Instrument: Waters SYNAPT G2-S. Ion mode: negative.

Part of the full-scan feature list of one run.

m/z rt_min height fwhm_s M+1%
186.113 3.91 4.0e3 4 -
254.139 3.93 4.7e4 4 13
515.082 4.03 1.4e4 13 22
256.155 4.03 4.9e3 5 11
167.071 4.06 3.9e3 5 -
187.097 4.08 9.4e4 6 8
209.079 4.08 1.1e4 6 10
125.097 4.08 1.1e4 6 10
447.126 4.08 7.0e3 5 22
341.122 4.11 1.7e5 4 13
237.124 4.11 2.1e4 4 13
203.128 4.11 5.5e3 4 -
683.248 4.11 5.0e3 4 -
705.229 4.11 4.0e3 4 -
485.162 4.13 1.0e4 4 25
489.136 4.22 7.9e3 5 21
387.163 4.24 9.6e3 5 19
214.108 4.24 4.8e3 5 -
361.184 4.28 4.1e3 6 18
389.142 4.30 3.8e3 5 22
269.044 4.31 5.3e3 5 18
385.184 4.35 9.5e4 5 16
345.116 4.38 7.3e3 5 -
189.113 4.40 8.2e3 5 13
270.133 4.40 6.4e3 5 14
349.000 4.51 4.2e3 25 -
279.133 4.53 8.1e3 4 13
447.126 4.55 5.2e3 4 21
268.154 4.56 2.6e5 5 11
537.313 4.56 1.3e4 5 -
388.102 4.56 1.0e4 5 15
559.294 4.56 6.3e3 5 -
336.141 4.56 4.4e3 6 19
198.113 4.56 3.8e3 5 9
186.113 4.63 1.5e5 5 8
395.213 4.63 1.3e4 5 -
306.061 4.63 8.9e3 5 11
142.123 4.63 3.8e3 5 -
153.019 4.66 2.1e4 37 7
267.159 4.70 5.1e3 4 -
225.076 4.73 1.2e4 4 12
261.112 4.75 5.1e3 6 22
488.155 4.86 4.2e3 5 22
264.072 4.90 5.0e3 5 16
373.184 4.91 5.4e4 4 16
335.021 4.99 4.3e3 19 20
323.116 5.01 1.2e4 5 12
155.108 5.01 6.1e3 6 10
259.097 5.04 6.1e3 5 -
387.163 5.08 5.1e3 4 21
333.006 5.21 2.0e5 28 12
253.050 5.21 6.5e4 31 13
383.169 5.23 9.1e3 6 21
186.113 5.41 6.0e3 5 9
203.128 5.41 5.4e3 5 14
155.107 5.48 8.0e3 6 11
199.097 5.48 4.4e3 6 11
371.078 5.50 5.9e3 6 18
283.060 5.58 8.7e3 21 18
290.999 5.58 8.6e3 20 11
363.016 5.59 3.8e4 20 16
385.184 5.61 1.5e4 5 20
375.163 5.63 2.0e4 4 18
443.095 5.64 1.1e4 6 22
258.991 5.66 3.9e3 51 -
198.113 5.68 2.1e4 7 12
449.105 5.71 1.5e4 5 21
155.107 5.71 8.4e3 5 10
199.097 5.71 5.1e3 7 13
387.163 5.76 8.4e3 4 20
199.007 5.84 9.7e3 13 12
419.225 5.84 9.5e3 6 23
201.113 5.86 1.9e5 5 8
198.113 5.86 3.4e4 5 9
139.113 5.86 1.3e4 5 10
223.094 5.86 1.0e4 5 9
333.006 5.89 4.6e4 11 -
703.360 5.89 1.5e4 6 41
256.154 5.89 1.1e4 5 11
445.110 5.89 7.3e3 5 22
801.325 5.89 4.0e3 6 39
349.000 5.92 6.2e3 11 16
217.017 5.92 5.1e3 17 10
320.149 5.94 4.7e3 5 -
433.111 5.96 4.6e5 4 17
201.113 5.96 1.1e5 5 9
531.076 5.96 2.8e4 3 19
257.081 5.96 2.8e4 4 15
175.025 5.96 1.1e4 4 -
553.058 5.96 1.1e4 3 -
771.151 5.96 9.3e3 3 -
455.092 5.96 9.0e3 3 -
487.084 5.96 7.6e3 3 -
139.113 5.96 7.1e3 4 -
113.024 5.96 3.8e3 4 -
337.037 5.99 2.2e5 10 13
431.189 5.99 8.4e3 3 22
387.200 6.01 2.2e4 4 20
199.134 6.01 5.4e3 5 13
463.120 6.03 7.6e3 8 22
198.113 6.03 5.2e3 5 -
360.146 6.04 1.7e4 6 19
389.215 6.07 2.2e4 5 19
387.163 6.09 3.9e3 5 -
387.200 6.19 6.6e3 4 -
459.089 6.19 4.7e3 4 -
337.036 6.23 2.8e4 7 13
360.146 6.23 2.0e4 5 16
242.139 6.23 5.4e3 5 -
419.225 6.26 3.9e3 6 -
286.165 6.27 3.2e4 4 -
415.194 6.27 1.4e4 5 21
321.042 6.31 5.6e5 11 12
303.143 6.31 1.5e5 4 -
355.137 6.31 1.4e5 3 -
198.113 6.32 8.5e3 3 -
245.048 6.32 7.1e3 8 11
461.104 6.34 7.5e3 6 -
200.129 6.34 4.1e3 5 -
445.110 6.36 1.9e4 3 -
331.137 6.36 4.3e3 4 -
373.148 6.38 3.8e4 3 -
302.105 6.39 3.9e4 5 12
351.052 6.39 7.8e3 10 20
387.163 6.39 3.9e3 4 -
415.194 6.41 5.2e5 4 17
229.017 6.41 7.0e3 9 10
198.113 6.44 2.5e4 4 -
305.158 6.44 5.6e3 4 -
461.104 6.44 4.2e3 4 -
459.089 6.46 1.2e4 7 21
401.214 6.46 1.1e4 5 21
290.141 6.46 1.0e4 6 -
212.128 6.47 6.1e3 4 -
349.000 6.49 7.1e4 11 13
269.044 6.49 3.1e4 11 15
415.230 6.49 1.2e4 3 20
361.199 6.51 6.7e3 3 -
487.083 6.51 4.6e3 3 -
222.113 6.51 3.8e3 4 -
569.327 6.52 6.3e4 3 24
329.158 6.54 3.3e4 4 -
376.140 6.54 7.0e3 5 17
256.154 6.54 6.3e3 4 -
387.109 6.54 5.9e3 3 -
467.188 6.54 4.3e3 4 -
401.178 6.56 1.6e4 3 -
200.128 6.58 2.6e4 3 -
305.159 6.58 9.6e3 8 15
383.168 6.59 1.4e4 4 19
371.132 6.59 1.2e4 4 -
212.128 6.59 1.1e4 5 12
387.199 6.59 7.4e3 8 -
225.149 6.59 5.7e3 4 -
317.158 6.59 5.0e3 4 -
413.214 6.59 4.8e3 5 23
337.036 6.62 4.1e3 11 15
401.214 6.66 6.4e3 7 19
270.169 6.66 4.5e3 4 -
415.230 6.67 2.2e4 3 18
431.131 6.67 1.3e4 4 -
329.159 6.67 7.1e3 4 -
201.113 6.67 4.6e3 4 -
224.128 6.67 4.2e3 9 -
244.154 6.69 5.1e4 3 11
116.035 6.69 8.8e3 4 -
254.139 6.69 5.3e3 3 -
481.203 6.71 2.1e4 4 22
222.113 6.71 2.0e4 4 -
385.183 6.71 9.5e3 3 23
353.031 6.72 9.4e4 9 14
273.075 6.72 1.7e4 9 17
415.193 6.76 1.4e4 5 25
317.159 6.78 1.1e4 5 15
553.332 6.78 9.9e3 5 38
275.025 6.80 8.0e4 6 -
316.120 6.80 6.1e4 7 13
461.141 6.80 7.2e3 4 -
212.128 6.80 4.7e3 5 -
198.113 6.82 1.4e4 3 -
246.116 6.82 6.3e3 3 -
379.173 6.84 4.5e3 5 20
224.128 6.89 1.6e4 4 -
401.215 6.89 1.1e4 3 19
226.144 6.89 4.5e3 6 12
214.144 6.92 1.0e4 4 10
258.170 6.96 7.6e3 9 -
343.174 7.02 9.7e4 6 -
411.161 7.02 4.6e3 3 -
363.015 7.04 6.4e3 9 20
427.067 7.04 4.1e3 8 23
277.143 7.07 6.3e3 3 18
319.174 7.09 9.7e3 5 -
266.139 7.14 2.0e5 5 -
347.021 7.14 1.7e4 7 17
334.125 7.14 5.9e3 7 -
267.065 7.14 4.0e3 7 19
299.055 7.27 3.9e3 10 15
379.010 7.29 1.2e4 11 15
413.178 7.31 4.7e3 4 -
345.190 7.35 1.6e4 4 -
371.205 7.40 5.2e5 3 16
227.128 7.40 1.6e4 3 10
439.191 7.40 1.2e4 3 23
365.031 7.42 5.2e3 7 19
251.128 7.44 1.3e4 5 15
351.052 7.55 4.5e3 8 16
346.167 7.62 1.2e4 8 20
330.136 7.67 3.3e4 9 14
335.057 7.69 5.6e4 8 15
363.016 7.69 1.0e4 8 20
453.207 7.79 6.9e3 5 -
344.152 8.06 2.9e5 10 13
412.139 8.08 4.2e3 11 23
476.274 8.32 4.3e3 3 -
564.326 8.34 1.3e4 3 -
541.329 8.60 6.6e3 5 -
526.347 8.79 3.8e4 4 27
466.326 8.79 2.0e4 4 24
299.094 8.85 1.9e4 4 -
333.169 8.85 6.2e3 17 20
580.356 8.87 1.4e4 3 25
299.258 8.94 5.9e3 4 22
610.366 9.02 4.2e3 5 31
311.200 9.08 8.6e3 3 19
301.156 9.23 1.8e4 17 17
568.356 9.23 6.5e3 4 27
377.140 9.27 1.4e4 3 31
327.125 9.42 4.9e4 3 21
403.155 9.50 4.9e3 3 -
353.141 9.55 5.1e4 7 23
279.232 9.58 1.4e4 3 -
379.156 9.60 8.5e4 3 25
341.141 9.69 3.7e4 5 22
367.156 9.75 7.7e3 8 29
355.156 9.97 1.1e5 4 22
255.232 9.97 4.0e3 7 -
381.171 10.02 8.3e4 4 26
281.248 10.02 4.1e3 3 -
116.928 10.10 4.5e3 102 -
369.172 10.17 8.0e3 4 25
369.172 10.28 7.3e3 5 27
265.147 10.55 7.2e4 8 11
383.187 10.62 8.4e4 4 24
309.173 10.85 2.3e4 8 13
279.162 10.88 5.2e3 12 23
297.151 10.90 1.2e4 14 17
353.198 11.03 1.1e4 8 16
397.224 11.15 6.2e3 9 18
421.223 11.17 2.1e4 9 18
293.178 11.23 5.4e4 9 13
311.167 11.31 3.1e4 16 16
337.203 11.58 1.0e4 9 17
326.186 11.78 3.7e3 21 -
325.182 11.83 1.9e4 22 -
381.229 11.83 3.8e3 12 25
339.198 12.43 5.2e3 28 -
199.996 13.29 1.9e5 4 16
321.042 13.29 1.4e5 4 13
422.980 13.29 6.4e4 4 14
438.954 13.29 3.7e4 4 16
400.998 13.29 2.8e4 6 -
207.994 13.29 2.5e4 3 17
200.995 13.29 2.1e4 3 18
353.032 13.29 1.6e4 5 -
320.035 13.29 1.4e4 4 -
529.061 13.29 1.3e4 4 21
213.975 13.29 1.3e4 3 16
215.991 13.29 9.6e3 3 17
160.018 13.29 9.3e3 3 -
173.997 13.29 9.2e3 5 23
199.006 13.29 6.9e3 3 -
454.949 13.29 6.7e3 6 17
438.976 13.29 6.4e3 4 20
231.014 13.29 5.8e3 4 23
215.001 13.29 5.8e3 3 20
205.978 13.29 5.6e3 5 20
336.028 13.29 5.1e3 3 -
349.001 13.29 5.0e3 4 -
206.985 13.29 4.7e3 3 -
470.943 13.29 4.3e3 3 -
166.000 13.29 4.0e3 4 -
416.992 13.29 3.7e3 3 -
112.985 13.33 6.0e3 5 -
316.947 13.33 4.5e3 5 -
174.956 13.36 2.0e4 5 3
304.912 13.36 1.4e4 4 -
130.966 13.36 5.5e3 6 -
529.061 13.47 5.4e3 7 25
199.996 13.51 1.1e4 8 19
190.928 13.59 6.2e3 10 7
336.857 13.59 3.7e3 9 12
152.895 13.61 3.9e3 25 -
